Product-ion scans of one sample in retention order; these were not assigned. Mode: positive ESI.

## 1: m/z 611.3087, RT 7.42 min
strong (>30%): 611.308
medium (5-30%): 200.952
weak (<5%): 608.383 216.921 64.977

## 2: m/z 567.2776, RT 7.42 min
strong (>30%): 567.280
weak (<5%): 226.952 158.964

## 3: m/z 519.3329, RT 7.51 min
strong (>30%): 519.333
medium (5-30%): 517.370

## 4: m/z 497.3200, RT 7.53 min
strong (>30%): 497.319
medium (5-30%): 158.964
weak (<5%): 495.317 226.953 90.976

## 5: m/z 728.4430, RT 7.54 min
strong (>30%): 728.442
medium (5-30%): 226.949
weak (<5%): 709.754 307.259 190.926

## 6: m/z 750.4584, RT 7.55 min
strong (>30%): 750.456
medium (5-30%): 684.417 507.272 307.266 226.949 216.928
weak (<5%): 685.412 684.922

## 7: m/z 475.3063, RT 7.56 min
strong (>30%): 475.305
medium (5-30%): 200.952

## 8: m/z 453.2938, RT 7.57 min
strong (>30%): 453.291
weak (<5%): 333.196

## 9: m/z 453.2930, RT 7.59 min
strong (>30%): 453.291

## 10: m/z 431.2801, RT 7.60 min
strong (>30%): 431.281
medium (5-30%): 312.297 158.963

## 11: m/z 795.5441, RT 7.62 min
strong (>30%): 795.544
weak (<5%): 226.952

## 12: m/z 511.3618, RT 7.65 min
strong (>30%): 511.361
medium (5-30%): 124.937

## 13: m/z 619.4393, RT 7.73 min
strong (>30%): 619.439
medium (5-30%): 540.007
weak (<5%): 558.018 541.010 477.990 475.994 457.985 455.988 415.975 413.979 393.972 373.964 351.960 331.954 309.950 289.942 287.948 269.937

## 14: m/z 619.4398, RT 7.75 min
strong (>30%): 619.440
medium (5-30%): 540.006
weak (<5%): 558.016 541.006 477.989 475.994 457.988 455.988 415.975 413.978 393.971 353.954 351.959 331.952 290.930 289.942 269.935 125.991

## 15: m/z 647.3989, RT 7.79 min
strong (>30%): 647.398
medium (5-30%): 226.953
weak (<5%): 644.014 90.977

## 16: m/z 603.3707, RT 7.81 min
strong (>30%): 603.371
weak (<5%): 307.259 216.923 200.951 132.985 128.954 90.982 89.060

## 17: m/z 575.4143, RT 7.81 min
strong (>30%): 575.413
medium (5-30%): 573.306 307.262 216.929 90.977
weak (<5%): 128.951

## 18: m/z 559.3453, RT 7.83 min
strong (>30%): 559.345
weak (<5%): 393.213 307.262 158.964 90.976 80.951

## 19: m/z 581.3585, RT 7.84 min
strong (>30%): 581.358
weak (<5%): 254.891

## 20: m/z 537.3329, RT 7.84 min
strong (>30%): 537.331
weak (<5%): 308.268 307.266 200.951 109.101

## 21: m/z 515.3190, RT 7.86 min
strong (>30%): 515.319
weak (<5%): 308.274 307.262 158.965 128.954 97.065 95.088 81.069 80.950

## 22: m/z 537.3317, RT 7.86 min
strong (>30%): 537.332
weak (<5%): 200.950 158.964

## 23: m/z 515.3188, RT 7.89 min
strong (>30%): 515.318
weak (<5%): 128.950

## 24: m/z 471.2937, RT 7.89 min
strong (>30%): 471.294
medium (5-30%): 200.950

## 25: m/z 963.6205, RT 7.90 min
strong (>30%): 963.624
weak (<5%): 624.870 420.884 362.922 336.933 226.954 216.923 90.976

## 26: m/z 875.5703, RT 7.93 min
strong (>30%): 875.570
weak (<5%): 309.239

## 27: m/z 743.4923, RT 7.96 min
strong (>30%): 743.492
weak (<5%): 200.952

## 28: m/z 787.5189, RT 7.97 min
strong (>30%): 787.518
weak (<5%): 378.914 310.928 226.949 200.952

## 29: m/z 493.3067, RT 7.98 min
strong (>30%): 493.305
weak (<5%): 307.257

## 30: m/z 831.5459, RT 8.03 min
strong (>30%): 831.545
weak (<5%): 553.254 226.952 200.951

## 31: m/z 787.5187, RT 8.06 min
strong (>30%): 787.517
weak (<5%): 446.894 378.911 310.929 226.949 200.951

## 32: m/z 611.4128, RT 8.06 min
strong (>30%): 611.413 200.952
medium (5-30%): 547.847 226.953
weak (<5%): 336.926 201.957 90.976

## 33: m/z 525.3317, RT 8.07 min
strong (>30%): 525.331 523.361
medium (5-30%): 283.261

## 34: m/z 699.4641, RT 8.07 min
strong (>30%): 699.465
weak (<5%): 226.951 158.964

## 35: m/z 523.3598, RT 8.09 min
strong (>30%): 523.361
medium (5-30%): 377.210 283.262 200.950 80.950

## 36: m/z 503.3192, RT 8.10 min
strong (>30%): 503.319
weak (<5%): 501.389 283.264 128.955

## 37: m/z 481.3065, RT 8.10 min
strong (>30%): 481.306
medium (5-30%): 479.333
weak (<5%): 284.268 283.264 216.923 158.964 80.948

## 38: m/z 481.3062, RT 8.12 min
strong (>30%): 481.305
medium (5-30%): 283.262 90.978 82.944

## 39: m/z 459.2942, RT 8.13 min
strong (>30%): 459.793 459.291

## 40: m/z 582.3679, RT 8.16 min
strong (>30%): 582.366
weak (<5%): 580.347 310.282 309.277 226.948 174.954

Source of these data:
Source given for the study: Marine Sediment
Mass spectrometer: impact
Sample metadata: method: C18 RP-UHPLC, positive mode, Bruker maXis Impact; extract: 50% methanol; material: marine reef sediment
Dataset: SEED Sediment Samples Dec 2018
Repository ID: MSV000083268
